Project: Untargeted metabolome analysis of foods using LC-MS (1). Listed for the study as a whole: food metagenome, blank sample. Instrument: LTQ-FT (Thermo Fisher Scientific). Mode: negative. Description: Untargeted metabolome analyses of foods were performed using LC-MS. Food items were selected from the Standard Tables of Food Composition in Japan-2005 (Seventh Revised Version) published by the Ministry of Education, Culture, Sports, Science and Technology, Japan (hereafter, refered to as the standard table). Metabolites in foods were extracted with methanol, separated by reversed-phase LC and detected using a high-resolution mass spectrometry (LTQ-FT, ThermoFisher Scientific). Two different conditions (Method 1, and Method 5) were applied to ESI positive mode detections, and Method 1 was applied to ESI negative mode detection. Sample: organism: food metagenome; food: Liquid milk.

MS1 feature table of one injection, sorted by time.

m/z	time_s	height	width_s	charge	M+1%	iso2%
720.148	695	6.3e3	14	-	-	-
613.825	697	1.5e4	12	-	-	-
375.067	697	1.1e4	18	-	-	-
377.067	699	2.1e4	23	-	-	-
557.143	699	1.7e4	27	-	-	-
377.104	699	1.4e4	33	-	-	-
377.117	699	1.0e4	23	-	-	-
377.121	699	9.6e3	29	-	-	-
377.048	699	8.8e3	16	-	-	-
722.174	701	2.1e4	29	-	-	-
719.237	701	2.0e4	27	-	-	-
377.100	701	1.7e4	26	-	-	-
520.964	701	1.6e4	84	-	-	-
719.257	701	1.5e4	23	-	-	-
377.061	701	1.5e4	21	-	-	-
144.243	701	1.4e4	16	-	-	-
378.404	701	1.3e4	30	-	-	-
377.109	701	1.2e4	26	-	-	-
719.085	701	1.0e4	19	3	106	-
377.051	701	1.0e4	24	-	-	-
377.029	701	9.6e3	16	-	-	-
719.229	704	2.3e4	25	1	58	62
377.095	704	2.2e4	32	-	-	-
1416.413	704	2.1e4	17	2	154	-
481.776	704	2.1e4	82	-	-	-
613.754	704	1.9e4	16	-	-	-
963.524	704	1.7e4	31	-	-	-
634.166	704	1.5e4	16	-	-	-
957.112	704	1.5e4	37	-	-	-
377.105	704	1.4e4	28	-	-	-
450.786	704	1.4e4	69	-	-	-
922.265	704	1.4e4	27	-	-	-
721.129	704	9.6e3	21	-	-	-
377.128	704	7.2e3	24	-	-	-
1118.853	706	2.4e4	34	-	-	-
1203.356	706	2.4e4	11	-	-	-
1221.347	706	2.3e4	10	-	-	-
1006.258	706	2.3e4	13	-	-	-
377.066	706	2.2e4	26	-	-	-
480.167	706	2.2e4	71	-	-	-
564.718	706	2.0e4	71	-	-	-
519.960	706	2.0e4	41	-	-	-
720.218	706	1.9e4	25	1	74	-
520.336	706	1.9e4	33	-	-	-
448.256	706	1.8e4	33	-	-	-
749.417	706	1.7e4	21	-	-	-
517.589	706	1.7e4	25	-	-	-
877.253	706	1.7e4	16	-	-	-
855.227	706	1.6e4	10	-	-	-
451.068	706	1.6e4	87	-	-	-
378.092	706	1.5e4	34	-	-	-
714.431	706	1.4e4	15	-	-	-
449.377	706	1.4e4	39	-	-	-
521.090	706	1.3e4	28	-	-	-
1061.255	706	1.3e4	23	-	-	-
723.045	706	1.1e4	23	-	-	-
163.844	706	1.1e4	25	-	-	-
560.146	708	2.3e4	23	-	-	-
517.341	708	2.0e4	34	-	-	-
564.275	708	1.9e4	33	-	-	-
611.600	708	1.8e4	73	-	-	-
844.080	708	1.6e4	28	-	-	-
719.294	708	1.5e4	25	-	-	-
448.536	708	1.5e4	23	-	-	-
719.275	708	1.4e4	27	-	-	-
527.068	708	1.4e4	41	-	-	-
717.176	708	1.3e4	21	-	-	-
719.281	708	1.0e4	19	-	-	-
377.057	708	1.0e4	37	-	-	-
377.114	708	9.8e3	26	-	-	-
1252.346	710	2.3e4	8	-	-	-
732.198	710	2.3e4	21	-	-	-
354.070	710	2.0e4	14	-	-	-
745.532	710	1.7e4	73	-	-	-
516.227	710	1.7e4	85	-	-	-
553.111	710	1.6e4	23	-	-	-
377.062	710	1.5e4	33	-	-	-
516.722	710	1.5e4	15	-	-	-
752.554	710	1.3e4	36	-	-	-
719.301	710	1.2e4	17	-	-	-
724.016	710	9.4e3	18	-	-	-
794.153	712	2.3e4	10	-	-	-
466.119	712	2.2e4	30	-	-	-
964.252	712	2.2e4	14	-	-	-
1050.217	712	1.9e4	10	-	-	-
294.067	712	1.4e4	21	-	-	-
576.135	714	2.2e4	13	-	-	-
559.881	714	1.7e4	73	-	-	-
740.131	714	1.6e4	14	-	-	-
394.588	716	2.3e4	13	-	-	-
195.050	716	2.0e4	17	-	-	-
560.172	716	1.1e4	42	-	-	-
1140.343	718	2.3e4	8	-	-	-
986.187	718	2.3e4	17	-	-	-
751.180	718	2.2e4	15	-	-	-
460.356	718	2.0e4	26	-	-	-
968.785	718	1.9e4	19	2	127	-
850.219	718	9.1e3	18	-	-	-
644.080	720	1.5e4	15	-	-	-
912.223	720	1.4e4	11	-	-	-
297.107	720	1.2e4	9	-	-	-
773.223	720	1.2e4	13	-	-	-
1119.254	720	1.1e4	15	-	-	-
930.256	723	2.2e4	9	-	-	-
713.148	723	2.0e4	11	-	-	-
1141.296	723	1.5e4	9	-	-	-
1117.252	723	1.4e4	10	-	-	-
1266.293	723	1.3e4	19	-	-	-
775.145	723	1.3e4	8	-	-	-
620.164	723	8.6e3	16	-	-	-
584.078	725	1.8e4	15	-	-	-
1104.783	725	1.4e4	17	-	-	-
908.214	725	1.1e4	13	-	-	-
950.196	725	7.8e3	27	-	-	-
912.338	727	1.8e4	8	-	-	-
1016.312	727	1.6e4	19	-	-	-
627.140	727	9.3e3	14	-	-	-
541.112	727	8.4e3	18	-	-	-
1029.331	729	2.3e4	10	-	-	-
625.227	729	2.2e4	14	-	-	-
674.206	729	2.0e4	15	-	-	-
879.246	729	1.8e4	12	-	-	-
1098.398	729	1.3e4	8	-	-	-
584.189	729	1.3e4	10	-	-	-
926.296	731	1.5e4	12	-	-	-
822.215	731	1.4e4	18	-	-	-
708.164	731	1.4e4	16	-	-	-
686.182	731	1.2e4	14	-	-	-
687.225	731	1.1e4	12	-	-	-
898.349	731	1.1e4	8	-	-	-
795.313	731	1.0e4	8	-	-	-
891.282	731	9.9e3	8	-	-	-
907.303	731	9.2e3	12	-	-	-
1043.259	731	9.1e3	8	-	-	-
533.130	731	8.5e3	27	-	-	-
524.188	731	8.0e3	10	-	-	-
821.220	731	7.4e3	16	-	-	-
855.202	731	6.9e3	10	-	-	-
786.136	733	2.4e4	20	1	30	-
480.108	733	2.3e4	27	1	34	-
609.148	733	2.1e4	16	-	-	-
1066.244	733	2.1e4	21	-	-	-
406.063	733	2.0e4	16	-	-	-
910.198	733	1.8e4	16	-	-	-
912.195	733	1.4e4	14	-	-	-
1015.342	733	1.2e4	10	-	-	-
1104.814	733	1.1e4	8	-	-	-
1041.263	733	8.8e3	8	-	-	-
382.028	733	8.7e3	16	-	-	-
480.098	733	6.7e3	8	-	-	-
953.344	735	1.4e4	10	-	-	-
920.683	735	1.4e4	18	-	-	-
1178.373	735	1.3e4	14	-	-	-
654.133	735	1.3e4	14	-	-	-
865.257	735	1.3e4	10	-	-	-
477.145	735	1.2e4	12	-	-	-
556.150	735	1.1e4	17	-	-	-
894.224	735	8.9e3	12	-	-	-
1254.303	735	8.1e3	8	-	-	-
568.122	735	7.2e3	18	-	-	-
635.031	735	6.8e3	12	-	-	-
1068.241	735	6.3e3	12	-	-	-
496.110	735	4.6e3	8	-	-	-
1125.302	735	4.3e3	27	-	-	-
789.164	737	2.0e4	14	-	-	-
763.140	737	1.9e4	22	1	30	99
517.158	737	1.6e4	19	-	-	-
720.176	737	1.3e4	10	-	-	-
1240.372	737	1.3e4	14	-	-	-
996.240	737	1.1e4	16	-	-	-
770.162	737	8.3e3	14	-	-	-
859.267	737	6.9e3	12	-	-	-
715.244	737	6.4e3	14	-	-	-
740.132	737	6.2e3	17	-	-	-
398.023	737	4.2e3	28	-	-	-
659.172	738	2.1e4	14	-	-	-
435.040	738	2.0e4	44	-	-	-
661.170	738	1.9e4	21	1	25	-
599.187	738	1.6e4	17	-	-	-
317.062	738	1.5e4	19	-	-	-
437.037	738	1.3e4	34	-	-	-
943.238	738	9.2e3	30	-	-	-
1252.304	738	9.2e3	12	-	-	-
225.060	738	9.0e3	29	-	-	-
853.077	738	5.2e3	32	-	-	-
319.059	738	3.9e3	12	-	-	-
795.137	738	3.8e3	17	-	-	-
394.583	740	1.1e4	26	-	-	-
674.096	740	1.1e4	17	-	-	-
972.197	740	1.1e4	19	-	-	-
803.162	740	6.4e3	10	-	-	-
1209.157	740	6.2e3	15	-	-	-
839.068	740	5.7e3	17	-	-	-
439.065	740	5.3e3	21	-	-	-
851.078	740	4.4e3	32	-	-	-
880.168	740	4.4e3	15	-	-	-
1135.229	743	2.4e4	25	-	-	-
903.754	743	1.2e4	34	-	-	-
455.008	743	1.1e4	40	-	-	-
867.053	743	9.8e3	19	-	-	-
